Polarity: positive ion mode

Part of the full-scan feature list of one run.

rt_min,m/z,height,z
0.70,146.168,2.4e2,1
0.72,110.005,7.6e2,-
0.72,223.993,4.1e2,-
0.72,200.976,3.1e2,-
0.72,111.013,2.9e2,-
0.72,112.010,2.6e2,-
0.72,182.966,2.4e2,-
0.72,128.023,1.9e2,-
0.72,198.945,1.9e2,1
0.74,114.104,3.4e2,-
0.74,131.131,3.2e2,1
0.77,542.729,9.9e2,-
0.77,544.728,5.7e2,-
0.77,209.014,1.8e2,-
0.78,458.769,7.8e2,-
0.78,886.523,3.6e2,-
0.78,1142.369,2.0e2,-
0.79,290.849,2.6e3,-
0.79,206.886,1.7e3,-
0.79,716.607,9.1e2,-
0.79,292.850,8.8e2,-
0.79,632.646,8.5e2,-
0.79,464.728,6.6e2,-
0.79,718.606,6.5e2,-
0.79,806.529,5.9e2,-
0.79,634.647,5.6e2,-
0.79,208.890,5.5e2,-
0.79,548.689,5.4e2,-
0.79,800.566,5.4e2,-
0.79,808.528,4.5e2,-
0.79,884.524,3.9e2,-
0.79,890.489,3.8e2,-
0.79,550.684,3.3e2,-
0.79,974.453,3.2e2,-
0.79,892.483,3.1e2,-
0.79,460.768,3.0e2,-
0.79,640.608,2.8e2,-
0.79,124.927,2.3e2,-
0.79,122.926,1.1e3,-
0.79,754.571,2.4e2,-
